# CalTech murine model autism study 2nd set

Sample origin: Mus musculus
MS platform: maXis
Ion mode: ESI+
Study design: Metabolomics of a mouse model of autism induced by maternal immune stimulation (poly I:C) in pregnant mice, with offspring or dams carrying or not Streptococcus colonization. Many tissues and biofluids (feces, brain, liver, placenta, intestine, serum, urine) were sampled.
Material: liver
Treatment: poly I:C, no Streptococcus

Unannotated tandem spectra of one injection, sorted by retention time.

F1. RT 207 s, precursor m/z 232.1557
<86.098, 13>,<93.859, 3>,<99.046, 5>,<112.111, 10>,<113.119, 7>,<139.077, 6>,<156.085, 6>,<157.030, 5>,<158.118, 23>,<166.016, 7>,<184.982, 3>,<186.148, 44>,<187.154, 5>,<192.963, 5>,<211.058, 3>,<214.137, 7>,<215.153, 8>,<216.802, 3>,<229.154, 3>,<232.158, 100>

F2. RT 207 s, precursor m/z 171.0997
<142.126, 11>,<144.982, 7>,<150.016, 11>,<152.046, 10>,<171.100, 100>

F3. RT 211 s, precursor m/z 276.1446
<86.098, 8>,<116.068, 5>,<130.011, 5>,<140.105, 7>,<157.059, 5>,<163.071, 6>,<174.016, 4>,<174.075, 15>,<196.951, 5>,<202.042, 5>,<202.150, 6>,<204.077, 5>,<206.034, 5>,<210.955, 6>,<230.100, 10>,<230.140, 100>,<231.144, 34>,<232.136, 5>,<239.083, 5>,<248.147, 13>,<249.157, 6>,<276.147, 62>

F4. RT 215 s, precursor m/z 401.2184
<86.096, 17>,<88.038, 11>,<95.085, 9>,<102.056, 12>,<114.055, 12>,<116.068, 10>,<127.088, 12>,<129.105, 13>,<130.047, 13>,<170.074, 11>,<184.077, 12>,<209.102, 21>,<218.162, 11>,<228.150, 10>,<247.113, 29>,<301.895, 9>,<326.687, 20>,<369.241, 10>,<392.084, 10>,<396.212, 11>,<397.221, 19>,<401.216, 100>

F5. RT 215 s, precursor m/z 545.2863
<130.088, 29>,<169.099, 24>,<174.078, 35>,<204.091, 24>,<205.096, 26>,<215.147, 24>,<229.155, 54>,<235.114, 21>,<253.120, 62>,<273.129, 23>,<378.152, 22>,<383.228, 29>,<461.238, 45>,<491.252, 36>,<524.282, 40>,<527.287, 39>,<530.277, 21>,<532.145, 25>,<538.263, 29>,<541.940, 23>,<542.952, 36>,<545.287, 100>

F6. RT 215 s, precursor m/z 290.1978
<85.027, 20>,<103.041, 9>,<110.075, 7>,<125.052, 6>,<127.036, 7>,<137.115, 7>,<156.079, 9>,<162.030, 7>,<164.103, 7>,<165.084, 9>,<167.118, 8>,<210.089, 6>,<213.120, 6>,<214.126, 8>,<216.099, 15>,<220.886, 8>,<229.145, 13>,<248.054, 9>,<253.109, 14>,<274.101, 6>,<283.084, 7>,<290.196, 100>

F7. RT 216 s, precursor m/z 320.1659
<83.050, 10>,<84.026, 11>,<84.043, 11>,<85.028, 30>,<86.093, 14>,<127.042, 12>,<130.050, 14>,<144.104, 23>,<148.004, 10>,<155.084, 18>,<156.913, 11>,<161.098, 10>,<186.122, 11>,<212.133, 18>,<226.773, 12>,<286.169, 20>,<308.038, 11>,<310.131, 16>,<310.208, 12>,<318.118, 22>,<318.189, 17>,<320.162, 100>

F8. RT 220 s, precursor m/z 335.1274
<104.053, 18>,<106.054, 10>,<132.101, 9>,<146.063, 21>,<147.066, 11>,<147.100, 13>,<148.072, 10>,<150.065, 30>,<158.124, 10>,<162.078, 100>,<166.069, 11>,<175.092, 10>,<175.131, 13>,<186.124, 10>,<202.052, 10>,<208.137, 15>,<215.104, 10>,<229.072, 9>,<234.153, 12>,<298.083, 12>,<329.149, 9>,<335.124, 9>

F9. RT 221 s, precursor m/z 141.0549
<74.977, 11>,<83.936, 5>,<98.970, 6>,<115.009, 5>,<121.033, 16>,<125.096, 15>,<131.974, 11>,<141.055, 100>

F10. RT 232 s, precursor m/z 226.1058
<108.084, 10>,<111.094, 11>,<134.146, 7>,<135.015, 4>,<146.053, 4>,<152.075, 8>,<163.108, 4>,<165.094, 5>,<175.040, 4>,<178.990, 4>,<185.010, 2>,<201.980, 4>,<207.135, 5>,<214.063, 5>,<226.108, 100>

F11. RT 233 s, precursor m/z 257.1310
<97.054, 50>,<98.062, 79>,<100.022, 48>,<107.050, 63>,<132.008, 58>,<148.082, 75>,<182.094, 71>,<182.117, 42>,<199.095, 60>,<201.134, 31>,<203.079, 40>,<212.130, 79>,<215.139, 38>,<216.126, 100>,<221.122, 46>,<223.055, 81>,<229.048, 52>,<230.157, 60>,<238.104, 65>,<242.003, 44>,<244.072, 48>,<252.819, 67>

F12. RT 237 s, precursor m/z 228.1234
<99.041, 6>,<99.085, 14>,<104.959, 8>,<108.087, 5>,<111.044, 10>,<140.071, 8>,<149.105, 7>,<156.038, 7>,<158.077, 8>,<171.037, 13>,<175.039, 8>,<180.058, 8>,<182.118, 13>,<184.167, 7>,<201.062, 8>,<209.059, 7>,<209.152, 7>,<211.051, 7>,<212.070, 8>,<212.113, 6>,<225.184, 10>,<228.127, 100>

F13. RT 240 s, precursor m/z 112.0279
<93.024, 8>,<97.028, 9>,<107.020, 10>,<112.029, 100>

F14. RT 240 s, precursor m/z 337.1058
<117.070, 15>,<125.011, 15>,<146.065, 15>,<151.103, 14>,<195.115, 11>,<211.097, 13>,<218.907, 14>,<223.105, 12>,<233.105, 13>,<245.126, 14>,<264.047, 11>,<273.014, 14>,<277.006, 15>,<281.020, 13>,<292.053, 12>,<293.108, 14>,<305.142, 12>,<317.779, 12>,<331.927, 15>,<331.971, 11>,<335.091, 12>,<337.102, 100>

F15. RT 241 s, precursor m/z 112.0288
<82.980, 5>,<88.020, 8>,<93.022, 13>,<98.977, 7>,<99.020, 14>,<100.016, 8>,<112.028, 100>

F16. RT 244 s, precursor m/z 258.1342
<131.002, 19>,<149.012, 11>,<150.038, 15>,<152.109, 18>,<166.982, 14>,<176.108, 15>,<182.100, 13>,<182.118, 15>,<183.105, 16>,<184.978, 10>,<186.026, 10>,<194.112, 13>,<212.101, 16>,<212.131, 100>,<213.129, 18>,<223.050, 16>,<228.070, 14>,<230.142, 15>,<240.055, 11>,<240.122, 16>,<247.105, 12>,<258.131, 75>

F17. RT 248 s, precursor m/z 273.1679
<119.050, 10>,<131.000, 7>,<159.037, 9>,<166.025, 14>,<189.985, 9>,<191.041, 9>,<193.126, 10>,<195.086, 8>,<205.058, 12>,<216.062, 12>,<216.123, 13>,<225.091, 11>,<226.141, 9>,<249.076, 12>,<253.218, 11>,<254.025, 11>,<254.145, 11>,<256.093, 9>,<257.108, 9>,<262.093, 19>,<263.008, 10>,<273.167, 100>

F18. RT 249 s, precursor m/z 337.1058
<116.983, 7>,<121.083, 6>,<124.039, 7>,<147.077, 8>,<149.013, 7>,<167.090, 8>,<192.066, 7>,<205.094, 7>,<209.028, 6>,<219.094, 8>,<221.927, 9>,<241.027, 9>,<251.162, 7>,<257.100, 7>,<267.172, 7>,<285.033, 7>,<291.103, 7>,<294.888, 8>,<295.097, 10>,<327.031, 8>,<335.178, 9>,<337.104, 100>

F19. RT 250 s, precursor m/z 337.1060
<117.055, 9>,<133.088, 9>,<142.071, 8>,<143.117, 8>,<166.099, 9>,<184.999, 8>,<201.156, 8>,<203.069, 12>,<208.048, 11>,<227.089, 9>,<246.026, 9>,<247.123, 10>,<255.157, 8>,<256.146, 10>,<259.067, 8>,<263.008, 11>,<295.209, 8>,<305.100, 8>,<316.151, 9>,<335.143, 10>,<335.180, 8>,<337.104, 100>

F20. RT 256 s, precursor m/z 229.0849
<142.093, 9>,<147.047, 9>,<149.974, 7>,<150.014, 4>,<158.067, 10>,<175.044, 8>,<185.051, 10>,<186.951, 13>,<191.096, 12>,<195.138, 6>,<196.096, 14>,<199.171, 8>,<207.023, 8>,<209.062, 9>,<211.099, 10>,<229.085, 100>

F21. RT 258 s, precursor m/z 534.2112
<84.045, 17>,<138.057, 14>,<170.026, 12>,<177.037, 13>,<179.053, 14>,<202.128, 15>,<213.087, 24>,<231.041, 16>,<284.126, 12>,<302.137, 16>,<336.152, 12>,<337.104, 13>,<369.152, 12>,<441.660, 13>,<497.245, 13>,<514.287, 12>,<517.186, 15>,<524.889, 13>,<531.323, 13>,<531.951, 14>,<532.193, 19>,<534.215, 100>

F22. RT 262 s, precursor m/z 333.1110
<105.035, 7>,<117.075, 9>,<145.035, 8>,<149.062, 100>,<151.111, 8>,<153.059, 9>,<170.090, 7>,<178.045, 8>,<187.121, 11>,<194.119, 7>,<195.117, 9>,<201.105, 16>,<215.122, 18>,<241.101, 13>,<243.118, 11>,<255.067, 14>,<279.350, 8>,<287.112, 9>,<304.144, 8>,<321.190, 8>,<331.211, 13>,<333.109, 26>

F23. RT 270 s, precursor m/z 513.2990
<86.095, 6>,<131.007, 4>,<133.114, 4>,<169.101, 5>,<183.149, 5>,<203.103, 4>,<213.142, 4>,<334.108, 4>,<370.273, 5>,<371.274, 4>,<372.330, 5>,<388.283, 4>,<494.055, 4>,<495.291, 5>,<496.297, 6>,<503.261, 7>,<510.798, 4>,<511.036, 4>,<511.124, 11>,<511.230, 6>,<511.739, 5>,<513.297, 100>

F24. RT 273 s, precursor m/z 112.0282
<75.010, 16>,<88.003, 5>,<93.025, 13>,<99.018, 20>,<101.017, 8>,<103.023, 10>,<112.029, 100>

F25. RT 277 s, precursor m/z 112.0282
<74.972, 8>,<90.015, 15>,<93.019, 32>,<94.023, 12>,<98.006, 10>,<99.022, 14>,<112.028, 100>

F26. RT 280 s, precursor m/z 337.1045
<119.049, 8>,<133.064, 10>,<137.062, 10>,<155.081, 7>,<166.085, 10>,<172.088, 10>,<184.986, 8>,<196.990, 8>,<201.047, 11>,<211.129, 8>,<251.079, 8>,<280.097, 12>,<281.057, 13>,<282.114, 8>,<291.222, 10>,<295.062, 7>,<296.154, 12>,<300.959, 7>,<331.155, 10>,<334.214, 10>,<335.256, 9>,<337.104, 100>

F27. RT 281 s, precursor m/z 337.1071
<115.078, 11>,<143.089, 12>,<151.088, 21>,<171.082, 13>,<175.044, 12>,<191.087, 12>,<191.113, 15>,<197.137, 17>,<200.987, 13>,<203.118, 15>,<215.078, 11>,<218.198, 16>,<239.085, 14>,<247.046, 12>,<263.023, 15>,<266.012, 13>,<271.140, 13>,<299.200, 30>,<302.037, 13>,<317.179, 15>,<317.208, 26>,<337.104, 100>

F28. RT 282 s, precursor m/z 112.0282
<90.013, 12>,<93.021, 15>,<99.019, 10>,<112.028, 100>

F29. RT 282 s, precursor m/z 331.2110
<86.032, 4>,<86.098, 4>,<129.073, 5>,<145.056, 4>,<147.043, 4>,<149.061, 22>,<150.063, 8>,<157.054, 4>,<163.040, 4>,<171.118, 4>,<185.111, 6>,<187.081, 5>,<193.090, 4>,<257.009, 8>,<267.106, 4>,<268.135, 5>,<281.126, 4>,<303.102, 4>,<315.207, 8>,<316.090, 5>,<329.186, 14>,<331.210, 100>

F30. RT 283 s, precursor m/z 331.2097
<85.025, 8>,<105.034, 7>,<125.059, 9>,<131.002, 8>,<131.058, 7>,<144.081, 12>,<149.060, 46>,<173.063, 8>,<184.087, 12>,<186.008, 8>,<186.097, 7>,<214.085, 9>,<245.062, 9>,<250.066, 10>,<261.072, 8>,<297.187, 8>,<306.977, 8>,<311.133, 8>,<312.193, 8>,<329.123, 38>,<329.192, 15>,<331.209, 100>

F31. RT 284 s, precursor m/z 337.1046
<91.055, 10>,<92.916, 7>,<120.092, 8>,<129.111, 8>,<130.070, 11>,<151.095, 6>,<154.018, 7>,<155.036, 6>,<185.907, 6>,<209.033, 8>,<215.140, 6>,<224.934, 7>,<239.098, 8>,<263.010, 10>,<268.991, 7>,<273.181, 7>,<285.110, 12>,<299.194, 7>,<323.667, 7>,<325.090, 7>,<335.234, 6>,<337.103, 100>

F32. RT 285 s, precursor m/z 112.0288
<82.980, 6>,<88.025, 19>,<93.021, 42>,<100.034, 8>,<100.943, 7>,<112.028, 100>

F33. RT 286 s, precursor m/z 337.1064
<105.069, 10>,<121.079, 8>,<149.014, 8>,<173.065, 8>,<178.124, 12>,<179.107, 6>,<191.023, 7>,<208.107, 10>,<210.115, 13>,<211.109, 16>,<265.081, 6>,<282.918, 7>,<291.134, 8>,<292.119, 12>,<305.743, 13>,<308.089, 8>,<312.104, 13>,<317.211, 7>,<319.185, 8>,<320.179, 7>,<321.014, 8>,<337.108, 100>

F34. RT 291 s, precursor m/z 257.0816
<95.049, 11>,<123.044, 73>,<129.068, 10>,<131.001, 9>,<132.003, 16>,<137.027, 16>,<146.101, 12>,<147.121, 16>,<149.009, 23>,<163.038, 14>,<166.982, 11>,<170.054, 10>,<191.025, 10>,<199.079, 10>,<200.078, 18>,<210.121, 10>,<223.051, 29>,<231.996, 9>,<237.062, 11>,<239.075, 10>,<255.061, 16>,<257.085, 100>

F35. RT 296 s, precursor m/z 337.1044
<77.085, 11>,<81.072, 11>,<107.047, 9>,<108.044, 11>,<119.085, 17>,<131.083, 10>,<133.106, 9>,<146.955, 8>,<161.133, 9>,<180.140, 9>,<216.012, 9>,<230.098, 9>,<262.996, 9>,<299.198, 29>,<300.205, 17>,<315.105, 10>,<317.213, 26>,<331.143, 16>,<331.651, 14>,<335.128, 16>,<335.216, 8>,<337.106, 100>

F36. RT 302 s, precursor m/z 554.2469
<148.002, 2>,<203.083, 2>,<233.173, 3>,<289.156, 2>,<399.223, 2>,<408.881, 3>,<430.261, 2>,<439.143, 2>,<452.045, 2>,<463.179, 2>,<484.179, 2>,<500.209, 2>,<501.226, 5>,<507.218, 2>,<518.232, 14>,<520.227, 4>,<524.231, 2>,<534.219, 2>,<536.241, 19>,<537.239, 7>,<538.237, 3>,<554.246, 100>

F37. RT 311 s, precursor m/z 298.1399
<95.083, 26>,<99.045, 16>,<121.064, 28>,<133.106, 15>,<135.081, 14>,<163.971, 63>,<171.113, 15>,<175.041, 18>,<176.048, 13>,<181.978, 100>,<183.101, 18>,<199.991, 42>,<212.085, 13>,<218.002, 22>,<227.148, 14>,<229.162, 18>,<257.249, 13>,<276.100, 14>,<278.110, 20>,<287.136, 37>,<295.834, 19>,<296.145, 40>

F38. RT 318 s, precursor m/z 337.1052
<125.129, 8>,<126.941, 7>,<131.047, 10>,<161.134, 8>,<163.973, 11>,<175.152, 13>,<179.102, 11>,<195.081, 11>,<197.130, 8>,<202.077, 8>,<205.163, 10>,<214.166, 12>,<219.138, 15>,<251.184, 8>,<262.122, 8>,<266.136, 8>,<294.167, 11>,<299.189, 8>,<314.807, 9>,<317.107, 8>,<335.237, 11>,<337.107, 100>

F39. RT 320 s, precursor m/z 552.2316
<106.949, 3>,<148.006, 3>,<165.990, 2>,<253.999, 3>,<262.956, 3>,<307.243, 5>,<470.195, 4>,<478.189, 3>,<478.251, 7>,<479.271, 4>,<495.787, 3>,<496.274, 4>,<500.243, 2>,<516.204, 5>,<524.232, 4>,<526.245, 4>,<534.215, 7>,<535.217, 6>,<536.263, 6>,<541.186, 3>,<550.205, 3>,<552.231, 100>

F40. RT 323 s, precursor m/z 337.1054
<133.056, 9>,<139.106, 4>,<151.093, 6>,<162.020, 5>,<172.122, 4>,<175.118, 4>,<192.092, 6>,<203.106, 5>,<206.120, 5>,<207.114, 5>,<211.148, 6>,<222.078, 5>,<223.168, 5>,<227.127, 4>,<257.151, 5>,<273.077, 5>,<299.165, 5>,<303.169, 6>,<319.283, 4>,<335.153, 12>,<335.342, 7>,<337.107, 100>

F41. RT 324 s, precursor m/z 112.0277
<84.018, 6>,<93.020, 27>,<99.019, 9>,<112.028, 100>

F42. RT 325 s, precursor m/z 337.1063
<117.067, 12>,<151.091, 12>,<164.031, 8>,<172.112, 9>,<173.029, 7>,<173.097, 7>,<188.113, 8>,<195.021, 9>,<198.109, 8>,<230.931, 10>,<231.094, 6>,<233.023, 7>,<254.191, 7>,<255.145, 8>,<266.981, 7>,<273.050, 9>,<277.213, 7>,<317.169, 7>,<335.093, 7>,<335.172, 6>,<335.249, 9>,<337.106, 100>

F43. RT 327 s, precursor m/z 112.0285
<99.020, 19>,<107.015, 8>,<112.028, 100>

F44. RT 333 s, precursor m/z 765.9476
<126.023, 7>,<185.129, 7>,<211.148, 5>,<225.166, 5>,<227.144, 15>,<309.262, 5>,<319.237, 11>,<320.243, 5>,<337.256, 33>,<338.255, 11>,<462.270, 100>,<463.273, 38>,<464.277, 19>,<480.277, 30>,<481.283, 12>,<482.276, 5>,<498.286, 41>,<499.290, 6>,<500.302, 6>,<516.301, 30>,<517.306, 13>,<518.307, 6>

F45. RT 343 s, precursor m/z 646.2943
<500.218, 4>,<501.223, 4>,<518.226, 7>,<536.237, 11>,<537.232, 3>,<554.246, 100>,<555.250, 27>,<556.245, 9>,<572.255, 10>

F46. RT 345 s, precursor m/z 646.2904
<500.217, 6>,<501.215, 4>,<518.229, 9>,<536.229, 11>,<537.239, 4>,<554.245, 100>,<555.249, 26>,<556.251, 10>,<572.263, 8>,<573.264, 6>

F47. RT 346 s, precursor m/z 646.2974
<500.210, 5>,<501.216, 3>,<518.237, 6>,<536.238, 9>,<537.239, 3>,<554.247, 100>,<555.251, 27>,<556.247, 7>,<563.253, 4>,<572.256, 17>,<646.306, 5>

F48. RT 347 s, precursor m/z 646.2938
<500.218, 4>,<518.228, 4>,<536.236, 11>,<554.247, 100>,<555.249, 26>,<572.249, 9>,<573.263, 4>,<646.299, 8>

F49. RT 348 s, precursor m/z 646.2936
<500.213, 4>,<518.229, 5>,<519.227, 4>,<536.240, 12>,<554.246, 100>,<555.249, 31>,<556.244, 10>,<557.248, 4>,<572.252, 9>,<573.250, 3>,<646.295, 5>

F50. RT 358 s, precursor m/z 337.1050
<135.081, 10>,<137.041, 9>,<139.110, 14>,<142.035, 8>,<149.134, 9>,<170.906, 10>,<181.161, 7>,<183.103, 11>,<190.973, 15>,<193.075, 17>,<203.180, 12>,<211.152, 10>,<237.132, 10>,<240.017, 16>,<261.138, 11>,<262.956, 7>,<290.173, 7>,<295.114, 11>,<308.092, 9>,<319.196, 12>,<335.217, 10>,<337.105, 100>

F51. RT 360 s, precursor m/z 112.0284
<90.014, 12>,<93.020, 50>,<99.022, 30>,<112.029, 100>

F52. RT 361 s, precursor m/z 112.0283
<84.016, 17>,<88.022, 8>,<89.003, 7>,<93.022, 37>,<97.012, 11>,<98.009, 6>,<99.012, 12>,<102.025, 6>,<112.027, 100>

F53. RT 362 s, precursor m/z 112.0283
<84.011, 5>,<90.013, 5>,<93.019, 15>,<98.006, 9>,<99.019, 7>,<107.012, 3>,<109.019, 9>,<112.028, 100>

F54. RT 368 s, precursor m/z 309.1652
<95.092, 18>,<119.086, 9>,<130.044, 13>,<133.100, 12>,<151.002, 11>,<190.086, 10>,<197.083, 10>,<215.140, 12>,<223.065, 10>,<224.111, 13>,<224.129, 10>,<225.164, 10>,<236.111, 12>,<236.276, 10>,<245.131, 43>,<263.104, 14>,<263.141, 100>,<279.147, 19>,<284.153, 19>,<293.212, 11>,<307.193, 11>,<307.351, 10>

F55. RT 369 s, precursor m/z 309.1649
<117.092, 12>,<147.120, 11>,<148.992, 12>,<153.101, 14>,<165.124, 10>,<171.101, 10>,<177.053, 12>,<182.063, 9>,<186.139, 9>,<191.091, 21>,<210.100, 11>,<212.050, 15>,<233.109, 13>,<263.076, 9>,<263.139, 100>,<264.147, 26>,<272.143, 11>,<273.058, 10>,<276.083, 11>,<299.202, 15>,<300.685, 15>,<305.112, 11>

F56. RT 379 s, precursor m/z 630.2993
<502.221, 10>,<503.237, 3>,<520.241, 22>,<521.249, 3>,<522.237, 3>,<538.252, 100>,<539.255, 43>,<539.300, 5>,<540.252, 10>,<542.251, 4>,<556.259, 20>,<557.259, 8>,<558.261, 3>,<579.282, 4>,<630.299, 12>

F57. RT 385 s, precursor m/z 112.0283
<84.007, 5>,<92.906, 7>,<93.020, 34>,<98.007, 7>,<99.021, 9>,<100.014, 4>,<102.024, 12>,<103.025, 4>,<112.028, 100>

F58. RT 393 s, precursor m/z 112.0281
<84.015, 5>,<87.990, 5>,<88.025, 10>,<89.001, 8>,<90.016, 9>,<92.907, 4>,<92.981, 8>,<93.020, 30>,<99.020, 21>,<100.993, 9>,<103.024, 5>,<107.006, 7>,<112.029, 100>

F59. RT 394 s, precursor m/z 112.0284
<79.018, 5>,<83.996, 5>,<84.013, 7>,<85.012, 4>,<93.021, 26>,<93.095, 2>,<97.021, 6>,<99.020, 22>,<100.016, 4>,<112.029, 100>

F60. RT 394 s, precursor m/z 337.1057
<99.082, 8>,<125.054, 8>,<131.079, 11>,<149.010, 6>,<153.006, 6>,<167.033, 10>,<184.162, 14>,<187.151, 5>,<188.054, 11>,<203.102, 10>,<251.166, 6>,<258.242, 6>,<259.032, 5>,<264.987, 8>,<293.220, 6>,<299.161, 6>,<301.124, 6>,<316.107, 9>,<319.238, 8>,<335.230, 17>,<337.104, 100>

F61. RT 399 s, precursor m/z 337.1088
<105.068, 6>,<107.086, 10>,<128.058, 9>,<131.001, 12>,<149.013, 10>,<161.120, 10>,<181.986, 9>,<186.990, 7>,<187.114, 8>,<187.935, 7>,<191.083, 10>,<199.974, 7>,<244.941, 7>,<246.911, 7>,<259.105, 8>,<259.155, 9>,<264.002, 8>,<273.198, 7>,<299.030, 8>,<317.198, 7>,<335.196, 9>,<337.105, 100>

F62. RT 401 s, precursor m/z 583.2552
<169.025, 3>,<184.074, 26>,<209.112, 5>,<238.108, 3>,<252.124, 3>,<269.129, 4>,<272.122, 3>,<292.990, 2>,<297.079, 4>,<297.124, 44>,<298.133, 6>,<357.290, 3>,<365.146, 3>,<372.057, 3>,<450.213, 3>,<462.196, 3>,<465.232, 3>,<531.034, 3>,<539.267, 3>,<566.324, 12>,<567.311, 3>,<583.256, 100>

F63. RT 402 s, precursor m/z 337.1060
<112.026, 7>,<141.129, 14>,<143.090, 5>,<146.911, 5>,<152.009, 7>,<165.086, 6>,<166.979, 8>,<169.026, 6>,<184.077, 7>,<235.137, 5>,<240.000, 8>,<259.002, 6>,<259.084, 6>,<264.065, 6>,<280.948, 8>,<281.018, 11>,<283.014, 8>,<297.148, 6>,<300.203, 7>,<303.121, 8>,<317.181, 6>,<337.106, 100>
